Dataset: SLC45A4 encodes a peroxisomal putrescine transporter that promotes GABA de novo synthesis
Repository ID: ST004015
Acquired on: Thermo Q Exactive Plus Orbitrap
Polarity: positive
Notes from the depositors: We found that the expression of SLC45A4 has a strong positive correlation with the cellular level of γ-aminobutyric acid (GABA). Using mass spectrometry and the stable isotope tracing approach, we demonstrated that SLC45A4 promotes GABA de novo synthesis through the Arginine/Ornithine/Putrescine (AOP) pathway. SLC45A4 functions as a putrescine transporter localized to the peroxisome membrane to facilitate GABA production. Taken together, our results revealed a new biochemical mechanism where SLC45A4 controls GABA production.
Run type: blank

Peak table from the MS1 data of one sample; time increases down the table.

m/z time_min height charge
102.055 0.09 1.3e5 1
95.024 0.09 6.5e4 -
100.064 0.09 6.2e4 -
81.045 0.10 1.3e5 -
99.080 0.10 1.0e5 -
85.040 0.10 8.5e4 -
153.077 0.10 8.1e4 -
169.084 0.10 3.5e4 -
137.095 0.10 1.0e5 -
149.082 0.10 5.9e4 -
315.132 0.12 1.8e5 -
107.058 0.13 1.8e5 -
276.957 0.13 1.8e5 -
295.143 0.13 1.6e5 -
135.101 0.13 1.4e5 -
391.283 0.14 1.7e5 -
138.089 0.14 1.6e5 -
157.122 0.14 1.3e5 -
115.075 0.14 1.7e5 -
143.107 0.15 1.7e5 -
209.082 0.15 1.5e5 -
172.152 0.16 1.5e5 -
533.955 0.16 1.8e5 -
138.115 0.16 1.6e5 -
198.196 0.17 1.8e5 -
234.133 0.17 1.8e5 -
158.154 0.17 1.8e5 -
338.341 0.18 1.8e5 -
90.526 0.21 1.3e5 -
141.130 0.21 9.8e4 -
140.120 0.22 1.8e5 -
208.140 0.22 1.1e5 -
140.082 0.22 1.0e5 -
281.099 0.22 9.1e4 -
174.112 0.22 9.0e4 -
237.163 0.22 8.8e4 -
252.216 0.22 1.9e5 -
251.196 0.22 1.7e5 -
120.056 0.22 1.4e5 -
236.185 0.22 1.2e5 -
98.060 0.22 1.1e5 -
155.106 0.22 9.6e4 -
172.133 0.22 9.2e4 -
182.117 0.22 6.8e4 -
144.927 0.24 1.5e5 -
101.060 0.24 1.2e5 -
208.934 0.24 9.6e4 -
242.185 0.24 7.8e4 -
231.043 0.24 7.8e4 -
198.149 0.24 7.2e4 -
214.155 0.24 1.6e5 -
196.144 0.24 1.6e5 -
285.188 0.24 1.5e5 -
169.145 0.24 1.4e5 -
168.946 0.24 1.4e5 -
147.993 0.24 1.3e5 -
138.091 0.24 1.2e5 -
248.090 0.24 1.2e5 -
287.221 0.24 1.2e5 -
141.091 0.24 1.2e5 -
192.138 0.24 1.1e5 -
97.992 0.24 1.0e5 -
156.138 0.24 9.5e4 -
115.076 0.24 9.3e4 -
396.394 0.24 9.2e4 -
138.968 0.24 9.0e4 -
188.128 0.24 8.3e4 -
230.175 0.24 8.3e4 -
374.062 0.24 8.1e4 -
216.159 0.24 8.0e4 -
157.122 0.24 7.9e4 -
202.144 0.24 7.4e4 -
234.077 0.24 7.3e4 -
223.096 0.24 6.7e4 -
140.120 0.25 1.5e5 -
164.017 0.25 1.3e5 -
123.040 0.25 1.2e5 -
105.034 0.25 8.5e4 -
213.171 0.25 7.6e4 -
464.373 0.25 6.4e4 -
239.231 0.25 5.8e4 -
395.125 0.25 1.6e5 -
336.310 0.25 1.1e5 -
215.223 0.25 9.7e4 -
343.143 0.25 7.7e4 -
434.160 0.25 7.7e4 -
131.082 0.25 7.3e4 -
421.140 0.26 1.3e5 -
117.066 0.26 1.2e5 -
248.070 0.26 1.2e5 -
84.045 0.26 1.0e5 -
179.063 0.26 7.7e4 -
166.134 0.26 6.0e4 -
255.111 0.26 5.8e4 -
296.243 0.26 1.8e5 -
250.987 0.26 1.7e5 -
458.024 0.26 1.2e5 -
371.174 0.26 1.2e5 -
416.373 0.26 1.2e5 -
443.031 0.26 1.1e5 -
423.156 0.26 1.1e5 -
292.284 0.26 1.1e5 -
249.166 0.26 9.0e4 -
369.134 0.26 8.6e4 -
268.014 0.26 8.6e4 -
219.899 0.26 7.8e4 -
174.149 0.26 7.6e4 -
167.129 0.26 7.2e4 -
361.183 0.27 1.4e5 -
436.151 0.27 1.1e5 -
124.097 0.27 9.3e4 -
263.936 0.27 9.0e4 -
431.013 0.27 8.9e4 -
211.132 0.27 8.7e4 -
210.028 0.27 7.7e4 -
329.243 0.27 6.3e4 -
239.944 0.27 5.9e4 -
306.263 0.27 5.6e4 -
166.040 0.27 1.6e5 -
277.952 0.27 1.5e5 -
209.052 0.27 1.1e5 -
195.049 0.27 1.0e5 -
186.112 0.27 9.1e4 -
219.160 0.27 9.1e4 -
238.923 0.27 8.4e4 -
431.384 0.27 8.0e4 -
182.969 0.27 7.4e4 -
169.002 0.27 6.8e4 -
310.992 0.27 6.0e4 -
221.897 0.27 5.7e4 -
168.038 0.28 8.2e4 -
281.983 0.28 8.1e4 -
94.066 0.28 7.4e4 -
129.115 0.28 6.4e4 -
204.055 0.28 6.2e4 -
175.004 0.28 1.7e5 -
158.154 0.28 1.5e5 -
181.997 0.28 8.5e4 -
79.022 0.28 7.7e4 -
202.180 0.28 7.2e4 -
186.952 0.28 6.9e4 -
168.946 0.28 6.2e4 -
183.102 0.28 5.5e4 -
265.934 0.29 7.4e4 -
236.925 0.29 7.3e4 -
302.243 0.29 6.8e4 -
118.117 0.29 5.5e4 -
145.133 0.30 1.5e5 -
389.215 0.30 1.3e5 -
177.002 0.30 8.7e4 -
193.122 0.30 7.4e4 -
243.178 0.30 8.0e4 -
264.180 0.30 6.6e4 -
220.971 0.31 1.4e5 -
137.984 0.31 8.3e4 -
164.139 0.31 7.1e4 -
397.210 0.31 6.1e4 -
149.991 0.31 6.0e4 -
111.117 0.31 5.5e4 -
191.128 0.31 1.4e5 -
201.134 0.31 6.5e4 -
260.075 0.31 5.9e4 -
194.175 0.32 8.0e4 -
144.102 0.32 6.9e4 -
180.138 0.32 5.5e4 -
152.107 0.32 1.0e5 -
194.997 0.32 7.7e4 -
207.017 0.32 6.1e4 -
253.202 0.33 4.6e4 -
191.164 0.33 1.6e5 -
223.945 0.34 8.9e4 -
122.060 0.34 5.0e4 -
164.139 0.34 6.7e4 -
216.159 0.34 5.0e4 -
252.180 0.35 9.8e4 -
200.128 0.35 5.8e4 -
238.164 0.35 5.3e4 -
207.159 0.36 1.6e5 -
165.112 0.36 8.7e4 -
126.091 0.36 5.5e4 -
177.148 0.36 1.7e5 -
284.206 0.36 8.9e4 -
318.191 0.37 6.5e4 -
108.081 0.37 5.4e4 -
170.117 0.37 4.9e4 -
149.117 0.37 1.6e5 -
112.089 0.37 1.2e5 -
296.045 0.37 6.7e4 -
154.097 0.37 4.9e4 -
130.123 0.37 4.5e4 -
208.154 0.38 1.5e5 -
250.987 0.38 1.2e5 -
166.144 0.38 1.0e5 -
421.140 0.38 7.3e4 -
194.118 0.38 6.4e4 -
434.160 0.38 5.4e4 -
419.125 0.38 1.8e5 -
240.131 0.38 1.6e5 -
286.248 0.38 1.1e5 -
221.082 0.38 7.1e4 -
